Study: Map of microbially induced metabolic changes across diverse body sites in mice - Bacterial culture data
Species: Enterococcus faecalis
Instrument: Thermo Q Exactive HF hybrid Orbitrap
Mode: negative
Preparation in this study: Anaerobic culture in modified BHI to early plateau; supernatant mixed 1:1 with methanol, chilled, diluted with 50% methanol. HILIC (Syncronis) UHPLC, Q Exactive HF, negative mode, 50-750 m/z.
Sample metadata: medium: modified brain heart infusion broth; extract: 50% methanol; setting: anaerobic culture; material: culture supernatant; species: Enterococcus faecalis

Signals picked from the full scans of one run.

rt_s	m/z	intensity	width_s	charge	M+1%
285	115.003	3.4e5	12	-	-
285	84.009	1.1e6	18	1	3
285	105.989	2.1e5	13	-	-
285	115.920	1.7e5	2	-	-
286	134.047	2.3e6	5	1	5
286	128.062	2.5e5	4	-	-
288	150.016	2.1e5	18	1	5
288	128.062	2.0e5	11	-	-
289	196.022	5.1e5	24	-	-
290	115.920	2.0e5	4	-	-
291	99.925	3.7e5	21	-	-
292	288.875	2.0e5	24	-	-
292	290.872	2.0e5	24	1	5
292	146.965	1.2e5	6	-	-
292	128.008	1.1e5	5	-	-
295	215.066	7.2e5	7	1	8
297	197.807	8.8e5	20	1	2
297	195.810	7.0e5	20	-	-
297	171.040	3.2e5	6	1	6
297	240.048	1.3e5	18	-	-
298	188.055	2.0e5	6	1	6
299	115.920	2.5e5	26	-	-
299	146.045	1.3e5	7	1	5
302	257.077	4.0e5	6	1	9
303	290.113	2.2e5	5	1	14
305	188.948	1.4e5	45	1	3
305	157.871	1.3e5	10	-	-
305	200.067	1.5e5	5	-	-
308	190.017	3.3e5	5	1	6
309	159.029	2.3e5	7	1	5
311	494.260	6.1e5	6	1	26
311	157.871	1.7e5	5	-	-
312	134.864	1.3e5	26	-	-
313	91.003	4.1e5	121	-	-
314	132.867	2.0e5	26	-	-
314	157.871	1.4e5	8	-	-
315	146.938	3.6e5	31	-	-
317	242.077	4.3e5	10	1	10
318	173.008	1.9e5	6	1	5
319	112.985	9.1e5	32	-	-
319	155.873	7.8e5	12	-	-
319	190.928	4.6e5	30	-	-
319	178.880	4.5e5	8	-	-
319	146.923	1.9e5	22	-	-
319	192.928	1.8e5	20	-	-
319	162.838	1.4e5	11	-	-
320	179.055	1.2e5	8	1	6
321	218.066	1.6e5	5	1	8
324	84.009	3.8e5	16	-	-
324	112.051	1.6e5	5	1	3
325	184.072	1.4e5	6	1	7
326	214.082	3.3e5	5	1	7
327	157.871	6.1e5	8	-	-
327	395.192	4.7e5	5	1	18
327	201.051	4.0e5	6	1	7
330	201.821	4.0e5	5	1	1
330	80.916	3.0e5	6	-	-
330	199.823	2.9e5	8	-	-
330	78.919	2.9e5	6	-	-
330	178.815	1.3e5	6	-	-
330	270.750	1.2e5	7	-	-
330	243.061	5.4e5	5	1	9
330	160.841	1.5e5	17	-	-
332	351.092	1.7e5	5	1	12
332	222.043	1.4e5	5	1	6
333	256.093	2.6e5	5	1	9
334	243.170	5.7e5	5	1	11
335	214.082	5.3e5	5	1	8
335	184.072	2.3e5	5	1	6
337	167.020	1.6e5	5	1	5
338	126.935	1.1e5	5	-	-
340	190.017	1.7e5	6	1	6
342	159.869	1.5e5	44	-	-
343	155.873	1.1e6	56	1	1
343	91.003	4.3e5	31	-	-
343	224.802	2.0e5	41	-	-
344	330.103	1.0e6	69	1	5
344	178.880	1.0e6	20	1	2
344	181.071	2.4e5	14	1	5
347	87.008	1.9e5	24	-	-
349	229.155	3.3e6	5	1	12
349	297.142	2.1e5	5	1	11
349	132.867	2.3e5	35	-	-
349	134.864	1.4e5	35	-	-
350	416.129	3.4e5	6	1	17
352	150.041	1.6e6	5	1	5
352	218.028	1.1e5	5	1	5
354	241.093	1.3e5	5	1	7
355	61.988	1.3e5	14	-	-
356	192.928	1.3e5	19	-	-
358	249.134	5.7e5	5	1	12
359	157.871	4.1e5	14	1	1
361	146.938	1.1e6	29	1	2
361	326.207	2.0e5	6	1	15
362	443.176	2.8e5	5	1	17
362	425.275	1.6e5	5	1	21
365	102.948	2.1e5	29	1	2
366	227.139	1.1e6	5	1	12
366	91.003	4.2e5	16	-	-
366	295.126	1.2e5	5	1	10
